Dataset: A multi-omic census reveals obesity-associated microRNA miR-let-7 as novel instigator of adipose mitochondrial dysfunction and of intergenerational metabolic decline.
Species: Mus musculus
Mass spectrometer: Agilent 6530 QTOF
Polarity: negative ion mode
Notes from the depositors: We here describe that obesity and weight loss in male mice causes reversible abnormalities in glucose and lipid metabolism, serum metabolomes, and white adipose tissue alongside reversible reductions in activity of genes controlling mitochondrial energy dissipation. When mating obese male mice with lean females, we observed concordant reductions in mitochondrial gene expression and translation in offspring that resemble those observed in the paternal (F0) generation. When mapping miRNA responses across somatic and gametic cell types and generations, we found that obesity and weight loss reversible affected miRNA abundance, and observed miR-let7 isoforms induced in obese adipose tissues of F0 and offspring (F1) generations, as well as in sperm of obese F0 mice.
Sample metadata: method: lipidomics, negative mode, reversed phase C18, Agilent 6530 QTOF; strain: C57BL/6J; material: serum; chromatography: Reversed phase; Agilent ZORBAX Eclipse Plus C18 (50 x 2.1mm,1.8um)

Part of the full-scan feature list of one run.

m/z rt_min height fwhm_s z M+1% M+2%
367.357 7.29 1.1e3 16 - - -
1037.711 7.30 2.6e3 8 1 65 -
269.247 7.30 1.3e3 13 - - -
365.031 7.30 1.2e3 58 - - -
656.561 7.30 3.1e3 17 - - -
799.670 7.30 1.6e3 8 1 51 -
1119.715 7.30 1.6e3 9 1 56 -
1031.693 7.30 1.1e3 12 1 61 -
957.693 7.31 1.5e3 10 - - -
482.152 7.31 1.3e3 31 - - -
878.669 7.31 1.2e3 8 1 59 -
195.086 7.31 1.1e3 11 - - -
697.546 7.32 2.1e3 7 - - -
138.022 7.32 1.3e3 32 - - -
447.029 7.32 1.2e3 2 - - -
886.696 7.33 2.5e3 9 1 71 -
223.141 7.33 2.1e3 5 - - -
942.687 7.33 1.8e3 9 1 54 27
403.005 7.33 1.4e3 34 - - -
280.979 7.33 1.3e3 2 - - -
248.961 7.34 3.0e3 120 - - -
918.719 7.34 1.1e3 9 1 53 -
864.660 7.35 2.1e3 8 1 55 43
970.714 7.35 1.3e3 9 - - -
888.706 7.35 2.0e3 6 1 52 -
916.707 7.35 1.3e3 8 - - -
861.672 7.35 1.2e3 12 - - -
782.622 7.36 2.3e3 9 1 66 -
456.996 7.37 2.3e3 58 - - -
181.071 7.37 1.8e3 18 - - -
430.153 7.37 1.1e3 4 - - -
499.170 7.39 1.7e3 30 - - -
233.032 7.39 1.3e3 12 - - -
441.253 7.39 1.1e3 32 - - -
854.701 7.40 1.1e3 5 - - -
169.065 7.40 1.1e3 10 - - -
827.679 7.41 2.5e3 7 - - -
113.073 7.41 2.5e3 57 - - -
217.122 7.41 2.3e3 10 - - -
321.003 7.41 1.5e3 90 - - -
197.963 7.41 1.4e3 64 - - -
174.003 7.42 1.7e3 44 - - -
737.593 7.42 1.4e3 6 1 63 -
375.178 7.42 1.4e3 95 - - -
630.559 7.42 1.1e3 4 - - -
657.563 7.43 1.6e3 14 1 34 -
101.005 7.44 1.9e3 15 - - -
225.014 7.44 1.5e3 7 - - -
269.246 7.44 1.2e3 7 - - -
701.019 7.44 1.1e3 22 - - -
695.636 7.45 2.0e3 11 - - -
708.609 7.46 2.2e3 19 - - -
280.982 7.46 1.6e3 15 - - -
636.591 7.46 1.2e3 11 - - -
142.120 7.47 1.1e3 7 - - -
684.611 7.48 1.5e3 9 1 53 -
756.601 7.48 1.2e3 4 - - -
227.201 7.48 1.1e3 22 - - -
362.982 7.49 1.7e3 36 - - -
397.227 7.49 1.5e3 78 - - -
179.057 7.49 1.4e3 15 - - -
684.977 7.49 1.1e3 19 - - -
682.584 7.50 2.7e3 11 - - -
677.586 7.50 1.8e3 8 - - -
734.625 7.50 1.5e3 7 - - -
423.145 7.50 1.3e3 9 - - -
202.034 7.50 1.3e3 5 - - -
134.047 7.50 1.2e3 13 - - -
799.591 7.50 1.2e3 4 - - -
723.564 7.50 2.8e3 5 - - -
729.637 7.50 1.4e3 8 - - -
760.624 7.50 1.4e3 8 - - -
798.594 7.50 1.4e3 9 - - -
730.618 7.50 1.3e3 10 - - -
365.031 7.50 1.1e3 3 - - -
707.598 7.51 3.0e3 7 - - -
840.610 7.51 1.8e3 10 - - -
644.594 7.52 2.6e3 5 1 57 -
238.999 7.52 1.1e3 3 - - -
683.585 7.53 1.4e3 8 - - -
701.021 7.53 1.3e3 26 - - -
155.006 7.54 1.9e3 7 - - -
652.596 7.54 1.4e3 6 - - -
297.085 7.54 1.3e3 23 - - -
696.621 7.54 1.3e3 3 - - -
711.631 7.54 1.1e3 8 - - -
220.998 7.54 1.5e3 5 - - -
824.608 7.55 2.6e3 7 - - -
720.579 7.55 1.4e3 5 1 54 -
283.034 7.56 2.2e3 49 - - -
606.581 7.56 1.5e3 6 1 43 -
381.231 7.56 1.1e3 20 - - -
724.992 7.56 1.1e3 14 - - -
784.658 7.57 2.0e3 7 1 60 31
710.628 7.57 1.8e3 9 - - -
754.651 7.58 2.9e3 8 1 53 -
825.611 7.58 1.6e3 7 - - -
1056.743 7.58 1.3e3 7 1 79 -
546.017 7.58 1.2e3 29 - - -
552.035 7.59 1.5e3 26 - - -
